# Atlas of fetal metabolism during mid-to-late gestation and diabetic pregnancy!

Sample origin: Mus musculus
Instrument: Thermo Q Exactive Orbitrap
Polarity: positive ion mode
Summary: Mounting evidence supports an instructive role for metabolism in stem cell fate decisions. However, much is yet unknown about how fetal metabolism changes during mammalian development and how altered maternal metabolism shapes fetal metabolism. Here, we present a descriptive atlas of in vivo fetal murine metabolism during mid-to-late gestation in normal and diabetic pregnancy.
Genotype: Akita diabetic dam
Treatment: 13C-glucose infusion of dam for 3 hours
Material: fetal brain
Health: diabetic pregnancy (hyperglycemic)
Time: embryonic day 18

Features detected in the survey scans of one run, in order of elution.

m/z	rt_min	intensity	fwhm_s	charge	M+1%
506.013	10.69	1.3e4	20	-	-
561.966	10.69	1.1e4	17	-	-
718.036	10.69	1.0e4	17	-	-
225.122	10.69	8.9e3	117	-	-
169.085	10.69	8.1e3	34	-	-
212.068	10.75	1.6e5	20	-	-
211.064	10.75	1.5e5	20	-	-
213.070	10.75	7.7e4	20	-	-
297.056	10.75	7.1e4	23	-	-
214.074	10.75	3.7e4	20	-	-
232.996	10.75	3.4e4	23	-	-
256.029	10.75	2.9e4	23	-	-
569.952	10.75	2.8e4	30	-	-
193.034	10.75	2.3e4	20	-	-
296.097	10.75	2.1e4	17	-	-
239.004	10.75	1.8e4	27	-	-
205.129	10.75	1.7e4	24	-	-
258.036	10.75	1.7e4	23	-	-
626.901	10.75	1.6e4	27	-	-
698.968	10.75	1.5e4	13	-	-
257.032	10.75	1.5e4	23	-	-
224.076	10.75	1.4e4	17	-	-
147.028	10.75	1.4e4	17	-	-
298.103	10.75	1.3e4	17	-	-
274.040	10.75	1.3e4	23	-	-
278.011	10.75	1.3e4	44	-	-
700.975	10.75	1.2e4	13	-	-
522.929	10.75	8.7e3	17	-	-
172.169	10.75	7.9e3	21	-	-
218.025	10.81	1.2e5	20	-	-
230.990	10.81	6.1e4	23	-	-
212.014	10.81	5.4e4	27	-	-
219.029	10.81	4.6e4	20	-	-
299.062	10.81	4.3e4	23	-	-
298.059	10.81	3.7e4	23	-	-
231.993	10.81	2.9e4	23	-	-
236.998	10.81	2.5e4	37	-	-
300.065	10.81	2.4e4	23	-	-
606.082	10.81	2.1e4	20	-	-
607.085	10.81	1.8e4	13	-	-
233.999	10.81	1.7e4	20	-	-
220.032	10.81	1.6e4	20	-	-
608.089	10.81	1.5e4	13	-	-
238.001	10.81	1.3e4	30	-	-
609.092	10.81	1.3e4	13	-	-
194.037	10.81	1.2e4	13	-	-
270.180	10.81	1.1e4	110	-	-
301.069	10.81	1.0e4	17	-	-
318.153	10.81	8.4e3	30	-	-
264.071	10.86	5.5e4	20	-	-
212.117	10.86	3.2e4	30	-	-
286.052	10.86	1.9e4	16	-	-
166.086	10.86	1.2e4	137	-	-
198.123	10.86	1.1e4	113	-	-
181.122	10.86	7.6e3	96	-	-
171.120	10.86	7.5e3	107	-	-
157.085	10.86	7.4e3	27	-	-
406.144	10.92	8.0e4	16	-	-
342.005	10.92	5.0e4	34	-	-
343.009	10.92	4.6e4	30	-	-
212.073	10.92	3.2e4	37	-	-
345.015	10.92	2.3e4	30	-	-
346.019	10.92	1.6e4	27	-	-
361.038	10.92	1.5e4	16	-	-
369.004	10.92	1.5e4	27	-	-
359.032	10.92	1.0e4	48	-	-
86.060	10.97	8.6e4	41	-	-
344.012	10.97	4.9e4	30	-	-
347.022	10.97	3.9e4	30	-	-
189.130	10.97	2.5e4	24	-	-
363.987	10.97	2.1e4	30	-	-
365.994	10.97	2.0e4	27	-	-
364.991	10.97	1.9e4	27	-	-
323.995	10.97	1.7e4	27	-	-
189.123	10.97	1.6e4	37	-	-
326.001	10.97	1.5e4	24	-	-
324.998	10.97	1.5e4	24	-	-
360.035	10.97	1.2e4	23	-	-
144.138	10.97	1.1e4	117	-	-
137.132	10.97	8.2e3	45	-	-
501.016	10.97	7.2e3	17	-	-
245.149	10.97	7.1e3	37	-	-
103.087	11.02	1.9e5	27	-	-
505.958	11.02	8.0e4	27	-	-
546.985	11.02	4.3e4	27	-	-
322.991	11.02	3.5e4	30	-	-
505.973	11.02	3.4e4	27	-	-
250.037	11.02	2.2e4	58	-	-
603.935	11.02	1.2e4	27	-	-
150.058	11.02	1.1e4	69	-	-
233.149	11.02	1.1e4	17	-	-
112.051	11.02	1.0e4	103	-	-
166.143	11.02	7.8e3	117	-	-
200.128	11.02	7.8e3	37	-	-
370.232	11.02	7.7e3	51	-	-
104.082	11.02	7.1e3	103	-	-
306.074	11.08	1.2e5	17	-	-
306.092	11.08	1.1e5	17	-	-
298.186	11.08	6.9e4	34	1	14
372.034	11.08	4.3e4	24	-	-
328.074	11.08	4.2e4	17	-	-
190.156	11.08	3.3e4	20	-	-
522.986	11.08	3.3e4	27	-	-
189.150	11.08	3.0e4	24	-	-
527.939	11.08	2.6e4	27	-	-
189.091	11.08	2.2e4	24	-	-
527.032	11.08	2.1e4	20	-	-
340.062	11.08	1.8e4	24	-	-
366.997	11.08	1.1e4	13	-	-
213.122	11.08	1.0e4	40	-	-
329.012	11.08	9.5e3	17	-	-
142.122	11.08	8.5e3	41	-	-
175.144	11.14	2.9e4	27	-	-
189.169	11.14	2.1e4	24	-	-
402.225	11.14	1.5e4	21	-	-
328.057	11.14	1.1e4	14	-	-
206.055	11.14	6.9e3	21	-	-
112.087	11.19	9.9e4	139	-	-
344.184	11.19	4.0e4	24	-	-
136.107	11.19	3.2e4	24	-	-
163.107	11.19	2.2e4	31	-	-
134.094	11.19	1.3e4	21	-	-
137.110	11.19	1.2e4	24	-	-
387.138	11.19	1.1e4	28	-	-
118.050	11.19	7.4e3	83	-	-
115.087	11.25	1.5e5	28	1	10
424.101	11.25	3.8e4	17	-	-
155.079	11.25	2.6e4	24	-	-
434.984	11.25	1.4e4	14	-	-
452.011	11.25	1.3e4	21	-	-
133.114	11.25	1.3e4	24	-	-
133.093	11.25	8.9e3	14	-	-
138.055	11.25	8.0e3	76	-	-
178.986	11.25	7.8e3	93	-	-
212.124	11.31	2.3e4	38	-	-
240.924	11.31	8.7e3	59	-	-
218.984	11.37	1.8e4	181	-	-
201.972	11.37	1.3e4	83	-	-
244.033	11.37	7.7e3	18	-	-
180.903	11.37	6.5e3	55	-	-
262.906	11.37	6.3e3	14	-	-
338.341	11.37	6.2e3	24	-	-
142.948	11.43	7.1e4	89	-	-
283.281	11.43	5.9e4	38	-	-
280.262	11.43	5.2e4	38	-	-
296.257	11.43	1.9e4	24	-	-
332.052	11.43	1.1e4	127	-	-
369.248	11.49	1.2e5	31	1	21
185.128	11.49	3.0e4	31	-	-
298.273	11.49	1.1e4	35	-	-
197.008	11.49	8.6e3	59	-	-
341.002	11.55	1.5e5	24	-	-
358.028	11.55	1.3e5	24	-	-
362.984	11.55	7.3e4	24	-	-
988.706	11.55	2.2e4	28	-	-
604.086	11.55	1.9e4	17	-	-
384.966	11.55	1.9e4	35	-	-
406.144	11.55	1.6e4	14	-	-
403.997	11.55	8.2e3	14	-	-
113.060	11.55	6.7e3	63	-	-
598.066	11.60	1.3e5	21	1	29
357.248	11.60	1.2e5	28	1	19
603.022	11.60	3.5e4	21	-	-
212.053	11.60	3.3e4	14	-	-
405.008	11.60	2.9e4	21	-	-
179.128	11.60	2.7e4	28	-	-
601.076	11.60	2.1e4	17	1	56
422.034	11.60	1.5e4	21	-	-
284.294	11.60	1.3e4	82	-	-
161.120	11.60	1.2e4	17	-	-
988.764	11.60	1.0e4	14	-	-
156.990	11.60	9.7e3	86	-	-
311.199	11.60	9.5e3	28	-	-
226.179	11.60	6.7e3	45	-	-
138.066	11.60	6.1e3	24	-	-
144.102	11.66	3.5e4	42	-	-
581.002	11.66	2.1e4	28	-	-
161.182	11.66	1.9e4	24	-	-
933.667	11.66	1.7e4	35	-	-
988.528	11.66	1.6e4	56	-	-
161.150	11.66	1.6e4	28	-	-
933.721	11.66	1.2e4	41	-	-
104.099	11.66	7.7e3	73	-	-
372.215	11.72	1.6e5	24	1	15
212.062	11.72	5.8e4	21	-	-
563.975	11.72	5.8e4	28	1	21
183.110	11.72	5.2e4	28	-	-
562.992	11.72	3.5e4	31	-	-
545.980	11.72	3.5e4	31	-	-
586.992	11.72	3.4e4	24	1	30
164.128	11.72	3.3e4	31	-	-
585.958	11.72	2.3e4	28	-	-
205.092	11.72	2.2e4	28	-	-
988.645	11.72	2.2e4	35	-	-
162.125	11.72	2.1e4	28	-	-
933.888	11.72	1.4e4	38	-	-
243.157	11.72	1.4e4	24	-	-
561.942	11.72	1.1e4	24	-	-
643.941	11.72	1.1e4	21	-	-
116.107	11.72	1.1e4	56	-	-
405.198	11.72	1.0e4	83	-	-
157.028	11.72	9.6e3	96	-	-
205.118	11.72	9.4e3	41	-	-
187.096	11.72	8.9e3	106	-	-
250.179	11.72	7.4e3	49	-	-
113.071	11.72	7.1e3	48	-	-
260.010	11.72	7.1e3	42	-	-
232.117	11.72	6.5e3	34	-	-
186.911	11.72	6.4e3	31	-	-
229.199	11.72	6.2e3	66	-	-
545.962	11.78	1.3e4	42	-	-
193.001	11.78	8.9e3	127	-	-
567.945	11.78	8.0e3	24	-	-
118.091	11.78	5.8e3	52	-	-
188.139	11.84	1.6e4	24	-	-
354.035	11.84	1.2e4	79	-	-
104.059	11.84	6.5e3	35	-	-
175.107	11.84	6.1e3	31	-	-
203.006	11.89	3.1e4	96	-	-
988.587	11.89	2.1e4	68	-	-
192.159	11.89	1.8e4	89	-	-
162.112	11.89	1.7e4	100	-	-
220.924	11.89	1.5e4	76	-	-
162.929	11.89	1.4e4	73	-	-
154.990	11.89	1.1e4	127	-	-
171.185	11.89	1.0e4	55	-	-
158.922	11.89	8.9e3	66	-	-
258.109	11.89	8.6e3	28	-	-
319.160	11.89	8.2e3	17	-	-
239.148	11.89	7.9e3	66	-	-
203.052	11.95	1.5e4	69	-	-
197.016	11.95	1.4e4	86	-	-
933.999	11.95	1.2e4	31	-	-
160.108	11.95	1.0e4	49	-	-
487.211	11.95	8.8e3	24	-	-
254.160	11.95	8.8e3	38	-	-
166.974	11.95	8.1e3	31	-	-
169.086	11.95	7.5e3	45	-	-
198.007	11.95	6.3e3	38	-	-
143.048	11.95	6.2e3	59	-	-
262.906	11.95	6.0e3	21	-	-
118.100	11.95	6.0e3	24	-	-
325.159	12.01	6.7e4	28	1	15
128.953	12.01	4.8e4	76	-	-
164.930	12.01	3.3e4	83	-	-
223.954	12.01	1.9e4	66	-	-
168.946	12.01	1.8e4	70	-	-
347.141	12.01	1.8e4	28	-	-
274.056	12.01	1.7e4	63	-	-
222.920	12.01	1.1e4	63	-	-
219.982	12.01	8.8e3	66	-	-
239.931	12.01	8.4e3	73	-	-
198.000	12.01	8.0e3	59	-	-
221.017	12.01	7.4e3	35	-	-
184.889	12.01	7.1e3	14	-	-
188.091	12.01	6.6e3	28	-	-
193.094	12.07	5.9e4	42	-	-
261.120	12.07	3.5e4	93	-	-
256.058	12.07	2.3e4	76	-	-
163.032	12.07	1.9e4	76	-	-
203.955	12.07	1.7e4	73	-	-
242.998	12.07	1.4e4	80	-	-
290.033	12.07	9.4e3	59	-	-
202.068	12.07	9.2e3	24	-	-
244.033	12.07	7.2e3	24	-	-
239.963	12.07	5.7e3	14	-	-
288.252	12.07	5.6e3	38	-	-
209.068	12.12	3.0e4	31	-	-
120.972	12.12	2.9e4	73	-	-
137.983	12.12	2.7e4	80	-	-
186.944	12.12	2.4e4	66	-	-
144.927	12.12	2.2e4	80	-	-
275.090	12.12	2.0e4	76	-	-
217.949	12.12	1.6e4	86	-	-
203.150	12.12	1.3e4	28	-	-
291.067	12.12	1.2e4	80	-	-
212.033	12.12	1.0e4	73	-	-
162.906	12.12	9.7e3	28	-	-
277.094	12.12	8.9e3	76	-	-
226.936	12.12	8.7e3	31	-	-
273.959	12.12	7.0e3	24	-	-
96.957	12.12	7.0e3	63	-	-
297.959	12.12	6.6e3	52	-	-
122.006	12.18	3.2e4	80	-	-
202.921	12.18	1.6e4	69	-	-
216.066	12.18	1.1e4	93	-	-
196.117	12.18	7.4e3	45	-	-
103.123	12.18	7.4e3	21	-	-
274.993	12.18	6.1e3	17	-	-
250.050	12.24	1.2e5	96	1	8
153.127	12.24	1.1e4	127	-	-
165.070	12.24	8.5e3	73	-	-
117.102	12.24	7.3e3	31	-	-
209.074	12.30	5.9e4	17	-	-
84.081	12.30	4.7e4	17	-	-
185.068	12.30	4.6e4	14	-	-
267.112	12.30	3.6e4	20	-	-
231.068	12.30	3.5e4	14	-	-
289.053	12.30	2.6e4	14	-	-
267.071	12.30	2.6e4	14	-	-
266.078	12.30	2.4e4	14	-	-
243.137	12.30	2.1e4	210	-	-
89.108	12.30	1.4e4	51	-	-
445.163	12.30	1.1e4	73	-	-
354.284	12.30	7.5e3	55	-	-
315.199	12.35	7.5e4	13	-	-
315.187	12.35	6.5e4	13	-	-
251.134	12.35	6.0e4	17	-	-
210.108	12.35	4.4e4	20	-	-
340.188	12.35	3.8e4	17	-	-
212.052	12.35	3.5e4	17	-	-
226.085	12.35	3.3e4	17	-	-
423.181	12.35	3.1e4	36	-	-
399.143	12.35	2.8e4	116	-	-
337.168	12.35	2.4e4	13	-	-
207.091	12.35	1.7e4	40	-	-
154.086	12.35	1.0e4	69	-	-
147.118	12.41	1.7e5	23	-	-
147.091	12.41	1.6e5	27	-	-
490.164	12.41	1.5e5	30	1	18
147.107	12.41	1.4e5	33	-	-
147.063	12.41	9.8e4	13	-	-
129.102	12.41	6.9e4	30	-	-
512.146	12.41	5.9e4	13	-	-
317.217	12.41	4.7e4	17	-	-
146.970	12.41	2.4e4	16	-	-
147.129	12.41	2.3e4	26	-	-
636.254	12.41	1.9e4	20	-	-
306.081	12.41	1.5e4	16	-	-
186.123	12.41	1.5e4	106	-	-
74.024	12.41	1.3e4	20	-	-
148.109	12.46	2.0e5	26	1	7
191.102	12.46	1.5e5	26	1	8
84.081	12.46	1.0e5	23	-	-
212.130	12.46	9.0e4	67	-	-
260.171	12.46	4.2e4	27	-	-
709.933	12.46	4.2e4	30	-	-
506.128	12.46	3.3e4	33	-	-
204.134	12.46	3.1e4	23	-	-
385.243	12.46	2.7e4	23	-	-
193.133	12.46	2.6e4	67	-	-
935.354	12.46	2.2e4	13	-	-
212.140	12.46	2.2e4	16	-	-
833.206	12.46	2.1e4	23	-	-
365.206	12.46	1.9e4	286	-	-
112.076	12.46	1.7e4	43	-	-
139.050	12.46	1.4e4	505	-	-
194.080	12.46	1.0e4	34	-	-
183.137	12.46	1.0e4	47	-	-
184.133	12.46	8.9e3	133	-	-
147.066	12.51	1.7e5	26	-	-
147.093	12.51	1.4e5	37	-	-
212.127	12.51	1.2e5	33	-	-
147.161	12.51	1.2e5	30	-	-
212.105	12.51	1.0e5	50	-	-
212.063	12.51	7.4e4	30	-	-
212.177	12.51	6.9e4	36	-	-
147.100	12.51	6.9e4	19	-	-
212.073	12.51	6.8e4	30	-	-
679.268	12.51	6.4e4	19	1	32
73.902	12.51	6.2e4	13	-	-
321.926	12.51	5.4e4	16	-	-
322.231	12.51	5.2e4	19	-	-
811.221	12.51	4.7e4	19	-	-
468.215	12.51	3.4e4	16	-	-
327.092	12.51	3.3e4	23	-	-
147.126	12.51	3.2e4	26	-	-
212.114	12.51	3.1e4	43	-	-
472.194	12.51	3.1e4	19	-	-
322.112	12.51	2.3e4	23	-	-
468.242	12.51	2.3e4	77	-	-
176.034	12.51	1.8e4	16	-	-
166.049	12.51	1.7e4	33	-	-
328.096	12.51	1.7e4	16	-	-
238.179	12.51	1.6e4	67	-	-
130.102	12.51	1.4e4	16	-	-
167.106	12.51	1.3e4	75	-	-
226.107	12.51	1.3e4	30	-	-
222.039	12.51	1.2e4	16	-	-
463.094	12.51	1.0e4	16	-	-
241.085	12.51	1.0e4	74	-	-
253.179	12.51	9.0e3	153	-	-
276.070	12.57	1.7e5	19	1	11
194.044	12.57	1.4e5	19	-	-
986.194	12.57	1.3e5	16	1	41
353.118	12.57	1.3e5	16	-	-
286.055	12.57	1.2e5	19	1	11
147.119	12.57	1.1e5	33	-	-
681.100	12.57	9.8e4	16	1	27
258.060	12.57	9.0e4	19	-	-
326.089	12.57	7.8e4	19	-	-
533.163	12.57	7.5e4	23	1	23
212.055	12.57	6.9e4	23	-	-
147.063	12.57	6.0e4	13	-	-
981.239	12.57	5.2e4	16	1	38
147.121	12.57	4.2e4	30	-	-
212.111	12.57	4.2e4	46	-	-
643.144	12.57	4.0e4	16	-	-
367.134	12.57	3.6e4	23	-	-
80.518	12.57	3.3e4	19	-	-
